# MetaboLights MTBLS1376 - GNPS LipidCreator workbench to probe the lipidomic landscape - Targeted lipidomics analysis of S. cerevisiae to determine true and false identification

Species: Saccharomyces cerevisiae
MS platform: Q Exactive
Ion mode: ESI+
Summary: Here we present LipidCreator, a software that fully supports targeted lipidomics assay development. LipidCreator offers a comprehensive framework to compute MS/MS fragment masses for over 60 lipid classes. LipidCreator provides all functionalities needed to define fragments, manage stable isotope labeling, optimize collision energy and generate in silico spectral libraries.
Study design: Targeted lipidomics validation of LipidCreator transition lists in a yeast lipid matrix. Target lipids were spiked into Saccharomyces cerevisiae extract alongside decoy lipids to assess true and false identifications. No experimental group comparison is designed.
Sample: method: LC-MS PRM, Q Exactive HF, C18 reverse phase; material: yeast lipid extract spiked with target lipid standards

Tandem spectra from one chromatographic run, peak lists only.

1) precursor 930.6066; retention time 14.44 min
86.097/47|649.516/230|773.508/454|832.582/1000

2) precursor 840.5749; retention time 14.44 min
64.896/63|64.989/58|65.011/62|65.013/60|82.924/57|231.014/60|236.086/57|244.896/372|325.948/68|349.003/62|411.874/58|456.269/58|528.777/107|546.789/1000|644.762/120|696.266/65|712.201/114|712.263/76|720.464/477|720.529/63|742.445/274|781.509/90

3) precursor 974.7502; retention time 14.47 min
103.005/45|109.047/51|118.117/49|126.900/51|159.121/53|175.815/47|211.902/1000|211.916/428|211.926/330|211.934/181|211.942/191|211.950/107|211.958/84|377.091/55|407.296/52|439.774/55|508.034/48|680.388/61|705.067/50|715.916/62|762.481/53|882.370/50

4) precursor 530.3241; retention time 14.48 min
229.180/656|257.211/365|313.274/266|341.305/560|359.206/61|485.348/25|495.441/1000

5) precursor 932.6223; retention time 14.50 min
85.016/21|86.097/27|197.867/20|377.099/21|419.312/20|443.436/21|498.190/23|548.031/21|642.791/20|650.518/20|651.522/167|713.275/76|774.510/28|775.515/390|832.579/44|834.589/1000

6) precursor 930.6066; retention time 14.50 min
86.097/41|649.516/195|773.508/431|832.582/1000

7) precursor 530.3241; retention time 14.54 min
73.029/44|98.000/28|101.095/25|115.853/26|122.969/24|133.086/33|151.052/25|165.091/30|201.772/28|229.180/381|257.211/594|291.233/39|313.274/355|341.305/284|359.207/230|445.734/29|485.347/137|495.441/1000

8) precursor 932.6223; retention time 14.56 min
650.515/21|651.523/133|712.956/38|773.509/21|774.507/61|775.516/334|812.518/171|832.579/80|834.589/1000

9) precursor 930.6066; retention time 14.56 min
86.097/41|211.906/69|649.516/180|773.509/454|832.582/1000

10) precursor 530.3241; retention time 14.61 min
58.091/30|64.927/32|64.933/32|73.029/42|77.111/38|89.060/38|101.067/33|107.954/30|133.086/36|149.912/36|165.091/32|177.112/49|192.016/33|229.180/140|257.211/618|291.232/76|313.274/347|341.305/250|359.206/139|385.869/36|485.346/141|495.440/1000

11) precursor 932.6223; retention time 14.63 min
64.970/26|65.030/33|65.049/35|65.987/28|71.975/28|197.780/30|564.922/31|651.523/160|712.900/40|712.965/137|774.509/45|775.515/259|812.516/562|832.583/44|834.588/1000

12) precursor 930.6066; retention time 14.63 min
86.097/56|649.516/200|773.509/438|782.565/23|810.591/23|832.582/1000

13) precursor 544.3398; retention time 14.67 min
96.892/55|211.760/902|211.773/1000|213.969/61|329.339/82|527.391/118

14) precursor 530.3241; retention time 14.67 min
56.087/44|64.941/44|65.028/39|77.071/44|93.038/47|165.091/73|209.224/44|229.180/244|257.211/494|271.153/60|275.031/45|295.844/50|313.274/407|322.102/47|341.305/279|341.334/45|359.206/216|485.347/110|495.440/1000

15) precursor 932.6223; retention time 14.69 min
64.966/26|67.901/26|67.905/29|73.898/27|73.908/28|110.050/23|117.999/24|154.026/23|176.141/23|294.223/25|301.305/26|335.186/28|388.466/30|586.082/28|651.522/96|712.972/99|749.531/29|775.518/189|792.115/29|805.929/31|812.518/1000|834.589/425

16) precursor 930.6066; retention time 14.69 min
86.097/33|211.908/234|649.516/193|773.508/458|832.582/1000

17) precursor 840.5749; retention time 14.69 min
64.964/21|82.075/22|86.097/102|98.000/20|146.982/38|159.882/25|236.029/41|267.106/26|272.753/21|447.189/25|621.292/22|657.519/150|712.764/107|742.524/36|781.514/1000|840.585/380

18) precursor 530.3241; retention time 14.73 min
84.101/41|113.847/39|125.075/39|133.086/44|209.117/44|229.180/218|257.211/537|313.273/397|341.305/158|359.206/354|393.362/40|485.346/88|495.440/1000

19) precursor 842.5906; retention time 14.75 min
71.077/20|86.097/123|129.929/22|146.982/44|184.073/24|258.856/22|352.968/22|377.752/21|484.170/21|590.428/26|627.387/22|658.526/34|659.529/156|678.103/21|711.904/40|711.966/24|782.514/92|783.520/1000|842.594/469

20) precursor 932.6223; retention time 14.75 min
712.329/46|775.512/51|812.517/1000|834.589/142|914.464/44

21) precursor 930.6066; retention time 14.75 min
86.097/47|649.516/188|712.072/40|773.509/432|832.582/1000

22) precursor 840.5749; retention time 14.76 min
86.097/142|116.071/32|146.982/102|236.029/37|635.538/31|657.521/227|781.514/1000|840.587/452

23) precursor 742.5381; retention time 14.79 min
120.966/111|145.997/27|164.008/1000|165.012/119|166.013/56|186.100/32|221.914/26|247.218/27|369.746/26|382.928/26|442.997/33|494.043/29|528.775/43|546.788/138|579.526/195|600.506/45|601.506/476|619.512/35|698.482/36|699.484/489|712.880/110|716.119/25

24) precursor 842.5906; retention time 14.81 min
86.097/131|87.100/33|146.982/73|658.526/55|659.528/192|712.652/26|782.517/128|783.520/1000|842.594/473

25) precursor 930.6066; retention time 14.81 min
86.097/31|649.517/142|712.751/32|773.509/482|810.587/24|832.582/1000

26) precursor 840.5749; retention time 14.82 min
86.097/137|146.982/86|635.539/26|657.521/215|781.513/1000|840.587/459

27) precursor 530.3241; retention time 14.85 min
50.040/35|129.032/46|133.086/56|136.991/44|183.874/35|201.009/40|211.898/188|211.912/1000|211.939/119|211.947/76|211.956/63|229.181/58|257.210/346|291.232/53|294.915/41|313.274/351|341.305/162|359.206/253|423.784/42|485.347/55|495.440/671|502.763/38

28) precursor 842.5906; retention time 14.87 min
86.097/122|146.982/80|658.523/40|659.528/195|712.906/28|782.516/123|783.520/1000|842.594/534

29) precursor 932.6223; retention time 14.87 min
68.044/37|70.972/41|107.061/32|245.222/39|258.839/40|302.071/33|452.096/34|500.724/32|506.896/35|523.757/36|527.463/35|565.228/40|571.897/33|638.753/38|651.526/36|712.049/75|812.518/1000|834.590/324

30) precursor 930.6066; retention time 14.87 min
86.097/27|214.895/21|577.326/21|649.517/167|711.806/61|773.509/450|810.595/32|832.582/1000|914.344/22

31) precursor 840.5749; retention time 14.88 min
86.097/147|146.982/96|635.539/26|657.522/237|781.514/1000|840.587/457

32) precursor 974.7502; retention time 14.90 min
98.084/52|193.138/60|211.898/691|211.912/1000|353.082/55|433.974/54|772.273/63|853.216/64

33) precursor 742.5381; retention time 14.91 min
80.043/49|85.007/46|142.948/48|164.008/455|198.016/47|292.921/53|486.367/56|528.777/576|546.789/1000|579.524/89|601.508/244|624.437/63|699.489/182|712.879/167|727.495/54|742.529/447

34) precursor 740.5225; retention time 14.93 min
120.966/86|164.008/1000|577.519/184|599.501/460|697.477/449|712.859/53|740.520/740

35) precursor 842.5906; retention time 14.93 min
86.097/160|146.982/83|658.525/58|659.528/191|782.518/127|783.521/1000|842.593/488

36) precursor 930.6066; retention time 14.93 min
65.013/26|65.048/22|65.051/26|86.097/31|113.078/28|113.089/30|184.073/29|202.209/28|206.850/28|315.988/28|383.389/32|406.877/26|581.404/26|646.980/29|649.516/143|712.944/36|713.005/64|773.508/389|832.582/1000

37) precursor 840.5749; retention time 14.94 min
86.096/131|146.982/82|546.789/22|635.539/26|657.521/226|781.513/1000|840.587/450

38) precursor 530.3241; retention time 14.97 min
64.940/49|73.029/70|133.086/81|177.112/53|229.180/198|232.824/50|257.211/426|291.232/74|313.273/423|341.305/213|342.203/49|359.207/383|464.140/50|485.347/93|495.440/1000

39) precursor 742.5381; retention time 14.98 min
62.888/60|64.967/55|65.083/57|97.037/57|117.992/58|125.941/54|164.008/421|302.206/55|330.690/68|469.387/64|528.779/538|546.788/1000|550.451/51|580.007/50|601.506/61|686.029/67|699.481/194|712.868/109|712.934/101

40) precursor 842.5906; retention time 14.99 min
86.097/109|146.982/71|659.528/197|712.580/56|782.513/134|783.521/1000|842.595/477

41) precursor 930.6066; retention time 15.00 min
79.889/32|86.097/45|132.885/32|137.049/31|186.941/33|211.900/710|211.914/310|211.923/80|211.932/103|211.940/114|211.948/103|374.097/40|649.515/168|773.508/351|791.767/49|810.587/58|832.499/56|832.583/1000

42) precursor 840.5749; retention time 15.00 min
86.097/132|146.982/82|546.788/34|635.540/25|657.521/214|781.513/1000|840.587/427

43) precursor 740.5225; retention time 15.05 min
64.996/30|86.903/23|112.153/26|114.024/26|148.885/30|164.008/1000|171.860/27|206.930/29|238.066/34|278.882/30|307.200/27|312.271/29|471.208/28|577.519/169|599.502/455|610.013/32|697.478/375|712.929/112|740.519/719

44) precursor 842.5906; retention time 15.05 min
86.097/114|96.991/23|101.938/25|141.045/25|141.089/22|146.982/50|211.896/117|211.910/621|211.937/46|211.945/45|211.961/37|251.173/23|289.156/28|449.056/30|548.540/23|647.871/24|658.521/39|659.527/152|782.520/102|783.521/1000|810.495/26|842.594/461

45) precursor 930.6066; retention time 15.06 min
102.097/51|158.112/48|227.963/52|258.873/42|281.026/43|296.079/43|307.000/44|338.706/45|429.399/49|461.732/48|546.237/50|649.514/241|654.193/50|712.817/206|738.298/50|773.508/403|810.585/64|832.583/1000

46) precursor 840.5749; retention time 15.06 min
86.097/136|146.982/81|546.789/50|635.538/28|657.521/220|781.514/1000|840.587/448

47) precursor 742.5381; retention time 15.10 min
64.903/54|64.911/58|65.068/54|77.083/53|77.110/59|80.994/63|114.907/57|164.008/82|167.817/55|275.903/58|292.179/78|347.358/64|448.808/65|510.768/96|528.778/839|546.789/1000|554.038/63|594.078/61|699.481/90|712.873/272|742.530/103

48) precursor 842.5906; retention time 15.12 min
64.892/38|64.954/41|65.012/41|65.045/33|86.097/164|120.938/39|546.346/47|555.867/45|659.528/98|674.282/41|712.805/195|782.520/71|783.521/1000|795.002/48|842.596/466

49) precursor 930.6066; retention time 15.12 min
81.008/54|87.125/52|206.252/53|255.206/67|269.730/46|423.280/59|632.361/52|649.511/71|652.509/57|712.892/195|773.510/448|832.582/1000|864.605/62|899.120/56

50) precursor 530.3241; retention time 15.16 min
59.972/67|73.029/192|153.889/50|209.117/71|229.179/116|257.211/478|313.273/345|341.304/94|342.010/58|359.207/490|387.003/60|485.347/233|495.440/1000

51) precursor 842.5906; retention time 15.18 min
64.977/41|86.097/76|115.061/49|226.047/51|485.089/55|659.527/89|712.563/158|712.629/47|782.516/89|783.445/53|783.521/1000|797.944/56|842.595/437

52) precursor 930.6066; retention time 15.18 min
66.004/40|128.094/36|134.911/42|211.894/247|211.908/1000|211.918/181|211.936/167|211.945/169|211.953/120|323.719/36|398.045/40|545.629/39|649.515/159|652.040/45|773.509/291|827.940/42|832.581/427

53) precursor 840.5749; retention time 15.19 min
86.097/131|146.982/116|528.777/44|546.788/258|626.753/20|635.539/37|644.766/67|657.522/221|712.796/40|781.513/1000|840.587/436

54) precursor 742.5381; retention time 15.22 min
74.048/35|139.151/30|225.953/31|309.739/31|403.189/34|510.765/36|528.777/617|532.790/33|546.788/1000|573.952/32|593.173/37|626.753/66|712.799/66|722.903/37

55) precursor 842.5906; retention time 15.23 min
64.910/49|64.966/57|65.093/54|104.012/56|108.902/60|416.269/70|464.503/65|548.798/90|659.525/229|712.877/203|783.522/1000|792.827/64|842.591/434

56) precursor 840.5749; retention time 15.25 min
86.097/144|146.982/97|528.778/64|546.788/377|626.753/40|644.763/99|657.521/229|711.614/43|781.513/1000|840.587/435

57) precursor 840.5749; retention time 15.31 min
86.097/147|146.981/101|528.780/93|546.788/400|626.754/57|644.762/93|657.520/197|712.640/51|781.513/1000|840.586/438

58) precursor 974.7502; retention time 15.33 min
77.916/38|117.894/37|128.968/40|136.977/33|184.073/58|211.905/1000|211.926/144|211.935/188|211.944/136|211.952/85|211.961/69|359.256/37|579.977/39|683.309/39|724.714/39|757.515/51|816.582/200

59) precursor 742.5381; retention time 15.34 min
486.941/49|510.767/69|528.777/654|546.787/1000|712.854/201

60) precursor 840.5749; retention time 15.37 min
64.989/21|86.097/180|146.982/69|184.073/25|528.777/81|546.789/490|550.198/21|626.755/38|627.239/24|635.539/26|644.763/121|657.521/266|712.946/84|742.446/24|781.514/1000|800.405/20|840.587/489

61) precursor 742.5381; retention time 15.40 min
76.888/35|172.079/38|212.192/35|328.020/38|365.141/43|401.974/39|404.951/42|490.209/42|528.778/541|546.788/1000|551.624/37|711.154/37|712.865/100

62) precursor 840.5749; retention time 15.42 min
62.955/24|86.097/161|139.086/23|146.982/34|173.007/23|184.073/22|211.895/78|211.908/496|211.919/68|211.928/61|211.937/76|211.945/61|211.954/44|211.962/37|528.777/135|546.788/390|626.754/30|644.763/94|657.522/210|781.435/33|781.513/1000|840.586/481

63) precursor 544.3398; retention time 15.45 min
50.007/34|55.891/29|64.994/30|65.038/28|73.968/34|81.107/34|156.129/30|184.073/272|201.830/30|211.765/1000|295.096/34|460.160/32
